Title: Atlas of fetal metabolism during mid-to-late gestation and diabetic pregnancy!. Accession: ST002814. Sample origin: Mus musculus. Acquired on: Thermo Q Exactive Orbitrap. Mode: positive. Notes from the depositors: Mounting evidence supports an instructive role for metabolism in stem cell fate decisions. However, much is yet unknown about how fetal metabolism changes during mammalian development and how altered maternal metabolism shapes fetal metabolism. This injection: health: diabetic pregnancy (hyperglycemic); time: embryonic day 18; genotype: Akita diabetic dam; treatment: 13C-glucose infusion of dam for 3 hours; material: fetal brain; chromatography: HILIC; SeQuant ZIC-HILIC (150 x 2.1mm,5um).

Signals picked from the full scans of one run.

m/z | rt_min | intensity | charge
413.1757 | 5.66 | 5.6e4 | -
70.0644 | 5.66 | 5.5e4 | -
170.1159 | 5.66 | 5.1e4 | -
215.1379 | 5.66 | 3.8e4 | -
283.0311 | 5.66 | 3.4e4 | -
235.0912 | 5.66 | 3.3e4 | -
539.2893 | 5.66 | 3.1e4 | -
448.1896 | 5.66 | 2.3e4 | -
512.2936 | 5.66 | 2.0e4 | -
442.2520 | 5.66 | 2.0e4 | -
384.1771 | 5.66 | 1.8e4 | -
130.1251 | 5.71 | 1.2e5 | -
185.1640 | 5.71 | 9.0e4 | -
257.0729 | 5.71 | 6.0e4 | -
171.0889 | 5.71 | 5.8e4 | -
174.0494 | 5.71 | 5.5e4 | -
130.0778 | 5.71 | 5.2e4 | -
786.1595 | 5.71 | 4.8e4 | -
323.1613 | 5.71 | 3.8e4 | -
281.1456 | 5.71 | 3.6e4 | -
129.9670 | 5.71 | 3.4e4 | -
208.0626 | 5.71 | 3.0e4 | -
145.0964 | 5.71 | 2.5e4 | -
273.0467 | 5.71 | 2.5e4 | -
152.0674 | 5.77 | 2.0e5 | -
381.1779 | 5.77 | 9.5e4 | 1
130.0956 | 5.77 | 7.9e4 | -
262.1380 | 5.77 | 7.6e4 | -
116.0347 | 5.77 | 5.6e4 | -
216.1218 | 5.77 | 3.2e4 | -
240.1076 | 5.77 | 2.3e4 | -
130.0686 | 5.82 | 1.6e5 | -
130.1007 | 5.82 | 1.3e5 | -
359.1538 | 5.82 | 6.7e4 | -
267.1183 | 5.82 | 5.1e4 | -
212.1151 | 5.82 | 4.9e4 | -
130.0645 | 5.82 | 4.8e4 | -
396.2081 | 5.82 | 4.5e4 | -
174.0378 | 5.82 | 4.3e4 | -
203.1016 | 5.82 | 3.5e4 | -
267.1299 | 5.82 | 3.2e4 | -
212.0591 | 5.87 | 8.3e4 | -
212.1254 | 5.87 | 7.7e4 | -
212.1752 | 5.87 | 5.9e4 | -
212.0098 | 5.87 | 4.9e4 | -
244.1277 | 5.87 | 4.2e4 | -
337.1585 | 5.87 | 4.1e4 | -
224.0575 | 5.87 | 3.9e4 | -
212.1075 | 5.87 | 3.9e4 | -
448.0833 | 5.87 | 2.2e4 | -
234.1426 | 5.92 | 1.3e5 | -
160.0960 | 5.92 | 1.3e5 | -
219.1327 | 5.92 | 1.1e5 | -
211.1042 | 5.92 | 8.7e4 | -
212.0122 | 5.92 | 7.8e4 | -
160.0337 | 5.92 | 7.3e4 | -
235.1459 | 5.92 | 7.0e4 | -
272.0781 | 5.92 | 6.1e4 | -
155.0419 | 5.92 | 5.1e4 | -
498.2774 | 5.92 | 5.0e4 | -
152.0700 | 5.92 | 3.9e4 | -
227.1376 | 5.92 | 3.9e4 | -
119.0662 | 5.92 | 2.9e4 | -
434.3317 | 5.92 | 2.1e4 | -
186.1228 | 5.92 | 2.1e4 | -
115.9701 | 5.98 | 1.9e5 | -
147.0432 | 5.98 | 1.4e5 | -
354.2002 | 5.98 | 1.4e5 | -
226.0438 | 5.98 | 1.2e5 | -
393.1666 | 5.98 | 7.6e4 | -
297.1427 | 5.98 | 6.8e4 | -
253.1144 | 5.98 | 5.7e4 | -
182.0533 | 5.98 | 5.4e4 | -
306.0791 | 5.98 | 5.0e4 | -
279.0995 | 5.98 | 4.0e4 | -
183.0773 | 5.98 | 3.9e4 | -
245.1230 | 5.98 | 3.3e4 | -
452.3188 | 5.98 | 2.7e4 | -
97.9913 | 5.98 | 2.3e4 | -
332.1834 | 5.98 | 1.9e4 | -
350.0995 | 6.03 | 1.5e5 | -
198.0880 | 6.03 | 1.4e5 | -
204.0620 | 6.03 | 1.3e5 | -
309.1460 | 6.03 | 9.8e4 | -
123.0438 | 6.03 | 9.5e4 | -
254.1221 | 6.03 | 9.2e4 | -
330.1670 | 6.03 | 8.2e4 | -
157.0965 | 6.03 | 8.0e4 | -
284.0971 | 6.03 | 7.5e4 | -
371.1108 | 6.03 | 6.5e4 | -
220.0359 | 6.03 | 6.2e4 | -
154.0257 | 6.03 | 6.0e4 | -
352.1058 | 6.03 | 4.8e4 | -
372.0811 | 6.03 | 4.6e4 | -
119.0942 | 6.03 | 4.3e4 | -
73.0755 | 6.03 | 3.2e4 | -
196.0795 | 6.03 | 2.5e4 | -
115.9711 | 6.08 | 1.6e5 | -
158.0916 | 6.08 | 1.4e5 | -
286.1744 | 6.08 | 1.2e5 | 1
182.1069 | 6.08 | 7.2e4 | -
174.1480 | 6.08 | 6.0e4 | -
90.0915 | 6.08 | 4.7e4 | -
225.0857 | 6.08 | 4.5e4 | -
217.1170 | 6.08 | 4.4e4 | -
365.2048 | 6.08 | 2.1e4 | -
188.0342 | 6.14 | 1.5e5 | -
369.2111 | 6.14 | 6.5e4 | -
180.0680 | 6.14 | 5.1e4 | -
247.1277 | 6.14 | 5.0e4 | -
182.0550 | 6.14 | 4.9e4 | -
144.0649 | 6.14 | 4.8e4 | -
355.2035 | 6.14 | 4.5e4 | -
190.1427 | 6.14 | 4.5e4 | -
204.1221 | 6.19 | 2.1e5 | -
116.0890 | 6.19 | 1.4e5 | -
117.0770 | 6.19 | 8.3e4 | -
162.1564 | 6.19 | 5.8e4 | -
124.0965 | 6.19 | 3.7e4 | -
364.1150 | 6.19 | 3.0e4 | -
234.9811 | 6.19 | 2.7e4 | -
162.0842 | 6.24 | 2.0e5 | -
213.0625 | 6.24 | 1.7e5 | -
162.0762 | 6.24 | 6.4e4 | -
175.0570 | 6.24 | 6.3e4 | -
123.0400 | 6.24 | 6.2e4 | -
160.1382 | 6.24 | 6.0e4 | -
102.0913 | 6.24 | 5.2e4 | -
83.0606 | 6.24 | 2.6e4 | -
161.1296 | 6.29 | 8.7e4 | -
349.2062 | 6.29 | 6.0e4 | -
146.0974 | 6.29 | 4.9e4 | -
270.1181 | 6.29 | 4.9e4 | -
407.1087 | 6.29 | 3.5e4 | -
274.1858 | 6.29 | 2.4e4 | -
354.2829 | 6.29 | 1.8e4 | -
162.1004 | 6.34 | 1.6e5 | -
160.1542 | 6.34 | 1.5e5 | -
160.1255 | 6.34 | 1.3e5 | -
596.2135 | 6.34 | 1.1e5 | 1
116.0380 | 6.34 | 8.7e4 | -
386.1934 | 6.34 | 6.7e4 | -
176.1041 | 6.34 | 5.9e4 | -
112.0755 | 6.34 | 5.6e4 | -
160.1183 | 6.34 | 4.5e4 | -
160.1458 | 6.34 | 4.1e4 | -
150.0753 | 6.34 | 3.8e4 | -
362.1190 | 6.34 | 3.4e4 | -
129.0654 | 6.34 | 2.8e4 | -
160.0789 | 6.34 | 2.7e4 | -
269.0381 | 6.39 | 1.6e5 | -
183.0425 | 6.39 | 8.4e4 | -
279.1171 | 6.39 | 5.5e4 | -
158.0805 | 6.39 | 4.2e4 | -
230.0413 | 6.39 | 4.1e4 | -
398.1283 | 6.39 | 4.1e4 | -
145.0966 | 6.39 | 3.9e4 | -
275.1334 | 6.39 | 3.9e4 | -
199.0358 | 6.39 | 3.2e4 | -
480.1247 | 6.39 | 3.1e4 | -
205.0850 | 6.39 | 2.8e4 | -
162.0578 | 6.45 | 1.4e5 | -
144.1012 | 6.45 | 9.1e4 | -
262.1274 | 6.45 | 5.8e4 | -
291.0200 | 6.45 | 3.4e4 | -
180.0858 | 6.50 | 2.0e5 | 1
162.1679 | 6.50 | 1.2e5 | -
209.0718 | 6.50 | 9.2e4 | -
206.0618 | 6.50 | 7.9e4 | -
342.2004 | 6.50 | 5.8e4 | -
136.0612 | 6.50 | 5.2e4 | -
168.0758 | 6.50 | 5.0e4 | -
219.0255 | 6.50 | 4.8e4 | -
207.0651 | 6.50 | 4.3e4 | -
254.0681 | 6.50 | 3.8e4 | -
156.1013 | 6.50 | 3.7e4 | -
244.1167 | 6.50 | 3.2e4 | -
127.0496 | 6.50 | 3.0e4 | -
441.2068 | 6.50 | 2.9e4 | -
174.0389 | 6.50 | 2.7e4 | -
145.0489 | 6.50 | 2.3e4 | -
236.1117 | 6.50 | 2.3e4 | -
155.1060 | 6.50 | 2.2e4 | -
220.0627 | 6.50 | 2.1e4 | -
192.0493 | 6.56 | 1.7e5 | -
198.0963 | 6.56 | 1.3e5 | 1
344.0873 | 6.56 | 8.8e4 | -
248.1115 | 6.56 | 6.5e4 | -
208.0442 | 6.56 | 4.9e4 | -
330.1276 | 6.56 | 4.9e4 | -
190.0812 | 6.56 | 4.0e4 | -
246.1324 | 6.56 | 3.2e4 | -
202.0686 | 6.56 | 3.1e4 | -
351.1562 | 6.56 | 2.9e4 | -
292.0337 | 6.56 | 2.8e4 | -
188.1748 | 6.56 | 2.8e4 | -
305.1262 | 6.56 | 2.4e4 | -
220.0805 | 6.56 | 2.4e4 | -
190.1178 | 6.56 | 2.3e4 | -
414.1380 | 6.56 | 2.3e4 | -
